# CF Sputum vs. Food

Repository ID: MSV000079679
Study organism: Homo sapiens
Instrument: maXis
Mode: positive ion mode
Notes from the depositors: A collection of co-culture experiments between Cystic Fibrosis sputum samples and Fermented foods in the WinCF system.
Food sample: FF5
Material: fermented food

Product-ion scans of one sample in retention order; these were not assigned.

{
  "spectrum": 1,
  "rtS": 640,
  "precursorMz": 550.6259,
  "peakList": {"101.0695": 92, "115.1393": 93, "130.1594": 168, "254.2941": 93, "270.2849": 157, "283.2626": 154, "285.2869": 93, "298.3400": 126, "305.1552": 118, "377.3649": 96, "492.5529": 109, "548.4766": 98, "548.5937": 142, "550.6292": 1000}
}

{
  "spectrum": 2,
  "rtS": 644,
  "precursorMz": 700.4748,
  "peakList": {"113.1344": 173, "124.9996": 192, "184.0721": 998, "261.1170": 170, "320.1477": 336, "321.1462": 326, "337.2755": 213, "339.2867": 267, "339.3200": 199, "603.5240": 210, "605.5437": 262, "641.4614": 184, "697.6185": 173, "700.4730": 1000}
}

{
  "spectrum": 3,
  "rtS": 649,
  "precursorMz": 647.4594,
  "peakList": {"252.2698": 155, "262.2537": 71, "264.2685": 1000, "265.2707": 190, "280.2642": 65, "282.2784": 268, "455.2330": 56, "535.3289": 75, "602.6329": 63, "628.5886": 66, "632.6465": 75, "645.4800": 96, "645.6235": 59, "647.4539": 184}
}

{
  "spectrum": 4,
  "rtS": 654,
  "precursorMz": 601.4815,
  "peakList": {"67.8983": 76, "97.1068": 93, "118.0913": 77, "125.0720": 93, "166.1006": 97, "273.2566": 88, "311.2903": 73, "321.2409": 640, "322.2426": 141, "441.3282": 78, "555.4276": 96, "582.5284": 73, "599.5015": 98, "601.4831": 1000}
}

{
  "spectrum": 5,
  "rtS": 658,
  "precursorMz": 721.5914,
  "peakList": {"184.0736": 1000, "185.0791": 76, "253.2706": 55, "264.2688": 193, "265.2727": 296, "266.2745": 54, "519.4980": 176, "520.4941": 88, "521.5082": 67, "537.5024": 76, "578.5175": 52, "579.5237": 66, "699.5524": 65, "719.5068": 83}
}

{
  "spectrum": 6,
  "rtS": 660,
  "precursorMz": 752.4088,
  "peakList": {"142.1272": 98, "184.0731": 846, "185.0757": 132, "227.1991": 128, "264.2686": 133, "361.2662": 107, "607.5651": 164, "614.5455": 123, "653.3168": 98, "709.3803": 1000, "710.3815": 498, "711.3781": 656, "712.3834": 172, "748.6002": 125}
}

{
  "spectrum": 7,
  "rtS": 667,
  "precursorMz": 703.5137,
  "peakList": {"109.0701": 114, "109.0991": 105, "184.0714": 1000, "185.1474": 107, "277.2135": 105, "297.1082": 95, "319.2710": 92, "339.2935": 131, "354.2043": 97, "561.5142": 129, "563.5080": 184, "591.3893": 140, "605.5355": 100, "703.5114": 670}
}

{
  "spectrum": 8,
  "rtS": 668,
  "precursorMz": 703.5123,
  "peakList": {"184.0734": 484, "185.0818": 148, "186.0789": 102, "209.0739": 81, "221.0767": 77, "285.9222": 98, "302.2976": 78, "304.1702": 76, "486.2682": 123, "494.5527": 114, "563.5050": 107, "591.3867": 121, "605.5565": 86, "703.5106": 1000}
}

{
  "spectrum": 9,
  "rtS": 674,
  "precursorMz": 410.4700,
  "peakList": {"85.0643": 128, "123.1162": 125, "132.0991": 115, "133.1019": 121, "184.0752": 125, "205.1626": 128, "213.1166": 125, "214.2538": 209, "218.1983": 132, "229.1579": 117, "242.2831": 187, "363.2363": 114, "408.4189": 130, "410.4721": 1000}
}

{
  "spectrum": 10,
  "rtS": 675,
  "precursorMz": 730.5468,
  "peakList": {"101.0719": 71, "109.1034": 63, "125.0030": 102, "139.1148": 61, "178.0703": 80, "179.1862": 64, "181.0563": 71, "184.0743": 1000, "207.2235": 69, "210.1265": 86, "237.1048": 71, "253.0673": 142, "589.5192": 303, "591.5399": 154}
}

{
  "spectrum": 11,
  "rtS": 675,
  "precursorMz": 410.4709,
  "peakList": {"83.0721": 160, "101.0677": 148, "124.9980": 280, "131.0819": 130, "137.1358": 171, "177.0952": 162, "184.0712": 201, "214.2506": 231, "234.0991": 134, "256.2101": 151, "264.2647": 137, "340.3026": 132, "390.3732": 134, "410.4734": 1000}
}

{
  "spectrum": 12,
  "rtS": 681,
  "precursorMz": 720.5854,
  "peakList": {"64.0333": 34, "109.1030": 37, "149.1360": 35, "159.9884": 35, "164.0086": 37, "184.0733": 1000, "185.0751": 108, "265.2505": 36, "338.3548": 43, "540.5544": 37, "577.5222": 144, "578.5197": 79, "579.5322": 67, "720.5862": 77}
}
